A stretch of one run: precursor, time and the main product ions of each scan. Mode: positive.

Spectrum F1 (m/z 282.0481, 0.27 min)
m=112.8958 h=9 / m=150.0059 h=3 / m=150.0774 h=51 / m=160.0678 h=2 / m=169.9856 h=5 / m=194.9993 h=2 / m=207.9886 h=7 / m=214.0050 h=3 / m=223.9464 h=8 / m=244.0124 h=2 / m=245.9543 h=20 / m=282.0481 h=100

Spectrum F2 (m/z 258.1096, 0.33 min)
m=60.0815 h=8 / m=71.0735 h=2 / m=86.0969 h=19 / m=98.9845 h=3 / m=104.1073 h=100 / m=124.9999 h=24 / m=126.0662 h=5 / m=184.0733 h=12 / m=258.1098 h=31

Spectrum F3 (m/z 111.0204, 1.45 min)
m=55.0550 h=3 / m=56.9655 h=5 / m=77.0134 h=3 / m=78.9993 h=4 / m=82.0530 h=3 / m=83.0497 h=4 / m=83.0609 h=8 / m=87.0045 h=2 / m=88.0047 h=100 / m=97.0099 h=71 / m=100.0113 h=3 / m=106.0151 h=5

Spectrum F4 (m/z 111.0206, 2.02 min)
m=55.0550 h=2 / m=56.9656 h=3 / m=77.0134 h=3 / m=78.9993 h=3 / m=82.0531 h=2 / m=83.0497 h=2 / m=83.0609 h=5 / m=88.0047 h=100 / m=97.0099 h=71 / m=100.0114 h=4 / m=106.0151 h=4

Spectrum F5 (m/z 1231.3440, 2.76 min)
m=467.0940 h=7 / m=468.1018 h=18 / m=481.1099 h=9 / m=482.1176 h=36 / m=483.1253 h=18 / m=495.1264 h=7 / m=496.1338 h=17 / m=497.1411 h=62 / m=498.1485 h=98 / m=501.1357 h=6 / m=510.1511 h=6 / m=511.1563 h=48 / m=524.1268 h=11 / m=537.1360 h=15 / m=541.1309 h=7 / m=542.1386 h=31 / m=555.1461 h=16 / m=556.1535 h=41 / m=557.1610 h=15 / m=560.1486 h=8 / m=570.1692 h=22 / m=571.1769 h=17 / m=597.1566 h=5 / m=600.1438 h=8 / m=615.1661 h=100 / m=616.1735 h=13 / m=1213.3356 h=8 / m=1231.3446 h=72

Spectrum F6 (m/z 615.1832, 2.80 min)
m=86.0969 h=2 / m=467.1115 h=3 / m=468.1173 h=2 / m=481.1283 h=5 / m=482.1339 h=13 / m=483.1360 h=2 / m=495.1467 h=6 / m=496.1506 h=38 / m=497.1571 h=48 / m=498.1486 h=5 / m=542.1515 h=2 / m=555.1674 h=5 / m=556.1703 h=73 / m=557.1628 h=6 / m=615.1832 h=100

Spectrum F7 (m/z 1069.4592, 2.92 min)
m=84.0813 h=4 / m=86.0969 h=3 / m=110.0715 h=5 / m=129.1023 h=2 / m=483.1263 h=4 / m=497.1422 h=9 / m=498.1496 h=40 / m=557.1627 h=39 / m=616.1757 h=100 / m=657.2033 h=3

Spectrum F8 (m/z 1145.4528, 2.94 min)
m=84.0812 h=4 / m=86.0968 h=3 / m=110.0715 h=4 / m=129.1023 h=2 / m=184.0732 h=3 / m=483.1261 h=4 / m=497.1420 h=10 / m=498.1495 h=42 / m=557.1627 h=41 / m=616.1756 h=100 / m=657.2021 h=4

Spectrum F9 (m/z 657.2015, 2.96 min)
m=61.9069 h=4 / m=468.1038 h=2 / m=482.1183 h=3 / m=483.1263 h=10 / m=497.1420 h=26 / m=498.1496 h=48 / m=557.1627 h=61 / m=616.1757 h=100 / m=657.2008 h=2

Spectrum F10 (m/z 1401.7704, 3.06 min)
m=483.1261 h=6 / m=497.1419 h=13 / m=498.1491 h=66 / m=557.1622 h=60 / m=616.1749 h=100 / m=617.1771 h=3 / m=657.2018 h=4 / m=1401.7728 h=68

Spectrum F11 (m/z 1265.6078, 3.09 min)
m=483.1260 h=6 / m=497.1418 h=13 / m=498.1492 h=67 / m=557.1622 h=60 / m=616.1751 h=100 / m=657.2018 h=4 / m=1265.6084 h=62

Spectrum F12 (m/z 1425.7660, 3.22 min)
m=483.1260 h=6 / m=496.1522 h=3 / m=497.1420 h=14 / m=498.1493 h=65 / m=499.1531 h=3 / m=557.1625 h=60 / m=558.1660 h=3 / m=614.1800 h=3 / m=616.1754 h=100 / m=617.1778 h=4 / m=618.1816 h=2 / m=657.2021 h=4 / m=1425.7648 h=86

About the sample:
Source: Golden Syrian hamster
Mass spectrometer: Q Exactive Plus
Sample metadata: treatment: no antibiotics; health: infected with Leishmania donovani; method: C8 column, positive mode, Q Exactive Plus; material: spleen
Data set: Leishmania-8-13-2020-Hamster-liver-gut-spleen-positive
